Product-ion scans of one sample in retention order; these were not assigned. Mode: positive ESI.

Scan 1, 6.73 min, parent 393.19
119.0860 28
131.0857 32
157.1015 28
241.1226 28
255.1382 29
269.1150 29
269.1531 36
287.1256 31
287.1577 30
297.1462 27
301.1407 30
315.1203 27
315.1566 37
329.1730 41
333.1334 26
347.1493 30
347.1852 31
357.1683 31
361.1648 26
375.1389 36
375.1830 48
393.1928 100

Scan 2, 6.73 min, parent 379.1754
157.1011 20
171.1175 21
173.0965 18
227.1072 18
227.1441 19
241.1229 27
255.1386 25
259.1327 19
269.1533 25
273.1479 18
283.1327 25
287.1271 17
287.1622 19
297.1479 20
301.1430 35
315.1588 35
319.1541 21
329.1395 18
333.1701 28
343.1545 30
361.1643 50
379.1743 100

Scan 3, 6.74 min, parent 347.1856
159.1170 30
161.0963 28
171.1169 32
173.0965 24
173.1327 40
185.1325 31
199.1120 31
201.1272 54
227.1068 29
229.1225 49
241.1222 29
241.1586 31
269.1534 49
283.1691 43
287.1276 25
287.1640 38
301.1426 26
301.1794 34
311.1638 35
329.1385 35
329.1750 76
347.1856 100

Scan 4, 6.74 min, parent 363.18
157.1009 24
197.1328 21
225.1273 24
229.1224 22
239.1437 22
243.1378 23
257.1186 22
257.1536 31
271.1332 22
271.1670 28
281.1536 20
285.1124 22
285.1484 36
299.1640 43
303.1594 26
317.1383 24
317.1750 47
327.1590 37
331.1168 20
345.1325 21
345.1701 62
363.1806 100

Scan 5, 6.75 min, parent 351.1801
121.1013 30
145.1015 28
157.1014 29
159.1171 29
171.1171 29
173.1328 27
185.0960 26
185.1328 25
203.1071 29
231.1021 34
231.1383 27
245.1171 28
245.1537 29
259.1326 27
273.1483 33
287.1639 49
305.1380 27
305.1747 29
315.1587 39
333.1328 26
333.1697 62
351.1801 100

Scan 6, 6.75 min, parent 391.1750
119.0857 9
149.0236 100
157.1008 10
171.1167 10
183.1172 13
197.1334 10
211.1125 12
225.1276 13
239.1074 10
239.1431 10
253.1219 13
267.1379 13
271.1326 11
285.1479 12
313.1434 17
327.1588 18
331.1534 15
345.1702 18
355.1544 15
373.1651 21
373.2037 11
391.1744 97

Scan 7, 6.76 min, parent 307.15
83.0493 31
107.0856 16
119.0855 14
133.1013 14
145.1018 19
159.1169 21
171.1172 15
173.0963 23
173.1327 17
187.1118 23
201.0909 17
201.1274 25
215.1073 19
229.1224 28
233.1170 15
243.1387 24
247.1335 19
261.1482 28
275.1291 18
289.1436 33
289.1793 25
307.1526 100

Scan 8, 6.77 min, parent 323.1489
145.1012 18
157.1014 25
159.1173 20
171.1170 22
173.1328 20
185.0964 21
189.0912 22
199.1118 24
203.1067 33
217.1228 34
231.1373 24
245.1171 37
249.1114 18
259.1333 23
259.1696 23
263.1279 22
273.1119 19
277.1432 28
291.1227 24
305.1374 35
305.1742 37
323.1468 100

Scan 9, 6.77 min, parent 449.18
81.0701 8
95.0857 8
109.0650 10
133.1014 9
135.0806 10
145.1016 10
159.1173 9
173.0966 9
215.1071 9
241.1227 9
311.1276 8
325.1459 9
353.1390 10
371.1501 9
385.1603 11
389.1606 9
399.1454 10
417.1575 9
431.1594 12
431.2110 10
447.3498 12
449.1796 100

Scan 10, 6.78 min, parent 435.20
107.0859 52
109.0653 59
119.0857 56
133.1013 52
135.0807 50
157.1010 63
159.0802 59
159.1170 49
161.0961 57
183.1172 55
255.1383 54
297.1479 59
311.1638 53
325.1793 50
339.1599 82
353.1758 57
357.1333 53
357.1721 69
371.1876 69
389.2017 59
399.1794 53
417.1950 100

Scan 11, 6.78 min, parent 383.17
133.1012 17
161.0965 17
173.0964 16
177.0917 16
185.0965 18
199.1120 17
203.1073 19
217.1225 22
227.1069 23
231.1030 18
241.1230 16
245.1171 27
259.1325 29
273.1123 20
287.1275 29
305.1383 26
319.1540 20
333.1326 18
347.1487 18
351.1441 19
365.1583 28
383.1720 100

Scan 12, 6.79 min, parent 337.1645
107.0856 24
119.0857 29
145.1013 29
157.1014 27
159.1174 29
171.1172 32
185.1323 27
199.1121 29
203.1069 26
213.1274 30
217.1226 38
231.1013 28
231.1381 43
245.1174 29
245.1542 43
259.1332 49
273.1485 46
291.1588 49
301.1426 35
301.1793 24
319.1542 78
337.1633 100

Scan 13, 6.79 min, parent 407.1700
107.0857 10
133.1013 9
145.1014 10
241.1231 11
255.1386 12
269.1536 14
283.1327 13
301.1426 11
311.1279 11
311.1640 10
315.1592 11
325.1797 10
329.1388 12
343.1544 16
343.1908 10
347.1490 10
361.1641 11
371.1457 9
371.1914 9
375.1424 15
389.1560 18
407.1687 100

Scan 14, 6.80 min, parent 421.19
119.0858 14
145.1014 13
197.1331 12
211.1124 13
227.1079 12
241.1228 12
269.1537 12
283.1328 13
297.1481 18
301.1430 12
311.1638 14
315.1587 18
325.1440 18
343.1546 13
357.1703 16
361.1645 12
371.1495 12
375.1814 15
385.1624 16
389.1612 15
403.1753 29
421.1855 100

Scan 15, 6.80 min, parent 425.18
95.0492 33
107.0857 50
109.0652 39
123.0801 39
159.0805 36
173.0961 37
187.1120 32
189.0916 36
215.1069 32
269.1173 37
283.1325 35
287.1281 42
311.1278 35
315.1229 32
329.1377 43
333.1336 31
347.1490 56
375.1451 34
389.1537 38
393.1559 38
407.1702 43
425.1822 100

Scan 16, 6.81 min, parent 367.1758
119.0858 33
133.1014 33
157.1010 36
173.0962 34
187.1119 35
201.1284 38
215.1073 42
229.1225 54
243.1385 50
257.1551 34
271.1328 47
275.1279 40
285.1488 36
289.1433 59
303.1592 52
307.1549 34
317.1386 37
321.1699 39
331.1543 41
335.1456 36
349.1651 60
367.1748 100

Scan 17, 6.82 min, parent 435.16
107.0857 8
109.0652 9
119.0856 8
121.1013 8
133.1015 9
173.0965 8
211.1116 11
229.1232 8
279.1382 12
297.1485 10
311.1647 12
329.1388 9
339.1593 15
353.1742 8
357.1714 9
371.1859 14
375.1830 8
399.1812 10
403.1372 10
417.1515 10
417.1958 13
435.1542 100

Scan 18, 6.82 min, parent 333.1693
157.1012 26
159.1172 22
171.1170 24
173.0965 16
185.0961 23
185.1328 22
203.1071 19
213.1272 18
227.1433 26
241.1226 17
241.1587 19
255.1382 20
259.1320 18
269.1534 33
273.1142 17
273.1489 26
287.1279 21
287.1640 41
297.1482 25
301.1143 23
315.1588 60
333.1691 100

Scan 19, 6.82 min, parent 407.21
133.1012 51
145.1014 52
185.0970 53
185.1329 50
199.1120 52
225.1288 50
241.1231 54
255.1385 57
269.1507 47
283.1328 53
287.1279 45
297.1480 47
301.1430 69
329.1380 65
329.1754 52
343.1541 67
343.1910 48
361.1639 61
371.1446 49
375.1448 66
389.1544 100
407.2069 74

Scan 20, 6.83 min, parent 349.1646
81.0701 24
119.0858 20
145.1013 20
157.1015 15
159.1171 18
171.1173 21
187.1119 15
197.1324 15
225.1295 20
229.1224 23
243.1382 28
257.1176 18
257.1539 24
271.1329 29
285.1487 32
289.1439 23
303.1592 33
313.1432 22
317.1391 17
331.1540 40
331.1909 25
349.1643 100

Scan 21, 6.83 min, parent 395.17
157.1013 16
171.1169 16
175.0758 16
215.1071 19
229.1223 19
243.1390 20
257.1180 20
257.1543 16
271.1328 25
285.1143 17
285.1469 16
289.1434 23
299.1274 20
303.1226 17
317.1383 30
331.1540 22
335.1488 18
349.1656 17
363.1432 20
363.2643 17
377.1593 34
395.1682 100

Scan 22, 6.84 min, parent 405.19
107.0857 15
119.0857 14
145.1018 15
183.1172 14
185.0957 17
197.1332 14
211.1120 15
239.1437 16
253.1221 16
267.1382 14
281.1529 20
285.1475 15
295.1688 15
299.1282 17
313.1433 19
323.1646 16
327.1591 28
341.1748 19
359.1873 17
369.1685 24
387.1823 35
405.1914 100

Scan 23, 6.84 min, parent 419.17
107.0858 7
109.0652 6
121.1016 6
133.1016 6
145.1012 8
161.0962 6
171.1172 6
197.1327 6
211.1127 6
267.1371 6
271.1328 6
281.1539 6
295.1324 6
313.1421 8
341.1386 7
355.1528 6
355.1917 11
373.2029 7
387.1429 10
401.1505 9
401.2047 10
419.1682 100

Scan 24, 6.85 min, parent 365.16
107.0856 15
157.1014 15
159.1169 17
171.1168 19
199.1122 24
217.1233 15
227.1078 20
241.1225 22
245.1172 19
259.1323 19
269.1190 15
287.1277 23
287.1640 16
301.1431 26
301.1795 24
319.1544 25
329.1377 15
329.1747 22
333.1331 15
347.1489 26
347.1860 24
365.1581 100

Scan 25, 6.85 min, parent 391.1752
105.0700 9
149.0236 100
167.0341 11
211.1128 11
225.1279 12
239.1442 9
243.1376 10
253.1226 9
267.1381 14
271.1330 9
285.1481 10
295.1326 9
299.1635 12
313.1429 16
327.1584 15
331.1537 9
345.1704 11
355.1534 11
355.1904 9
359.1497 12
373.1649 23
391.1745 80

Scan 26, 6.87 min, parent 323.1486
119.0858 22
133.1014 20
157.1015 23
159.1170 26
161.0968 19
171.1167 23
175.1117 23
185.0967 21
199.1119 24
203.1068 31
217.1226 35
231.1383 32
245.1183 38
245.1544 21
259.1331 35
259.1695 23
263.1275 27
277.1436 30
287.1639 28
305.1378 44
305.1746 37
323.1474 100

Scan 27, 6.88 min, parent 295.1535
97.0284 29
105.0698 25
111.0441 39
119.0855 34
121.1012 85
145.1013 30
161.0964 27
161.1327 37
173.0964 35
175.1118 46
189.1274 56
191.1068 47
203.1060 28
207.1386 37
213.1275 39
217.1229 51
231.1383 100
235.1319 36
249.1479 43
259.1328 67
277.1435 88
295.1529 73

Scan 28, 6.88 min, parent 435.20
109.0650 20
119.0857 19
133.1013 19
183.1169 19
185.0962 17
213.1271 20
225.1279 21
265.1221 18
269.1179 18
311.1635 27
329.1745 20
339.1589 19
343.1541 19
357.1704 30
371.1857 24
385.1651 17
389.2009 21
399.1798 20
403.1376 17
417.1535 23
417.1939 17
435.2065 100

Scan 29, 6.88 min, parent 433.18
95.0492 38
95.0857 39
107.0858 56
109.0648 36
119.0857 39
121.1012 40
133.1015 48
143.0855 39
159.1171 47
161.0961 38
171.1169 47
209.1329 37
211.1125 35
281.1531 46
323.1646 36
337.1431 35
341.1758 35
369.1707 47
373.1646 40
387.1816 60
401.1636 35
415.1729 100

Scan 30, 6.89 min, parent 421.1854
121.1013 13
133.1013 13
145.1013 12
159.1171 12
161.0963 14
187.1116 12
211.1118 13
227.1068 12
241.1219 15
255.1381 13
283.1328 16
297.1482 16
311.1643 12
315.1586 15
325.1432 15
343.1551 18
357.1697 18
361.1656 14
375.1810 13
389.1623 19
403.1755 35
421.1847 100

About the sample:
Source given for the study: environmental samples
Acquired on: Q Exactive
Study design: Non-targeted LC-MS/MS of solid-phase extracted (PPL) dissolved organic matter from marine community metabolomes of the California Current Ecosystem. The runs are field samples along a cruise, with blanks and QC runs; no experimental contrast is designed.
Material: seawater dissolved organic matter
Extract: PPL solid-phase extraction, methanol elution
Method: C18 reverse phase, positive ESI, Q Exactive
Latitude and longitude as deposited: 34.85 N, 121.48 W
Title: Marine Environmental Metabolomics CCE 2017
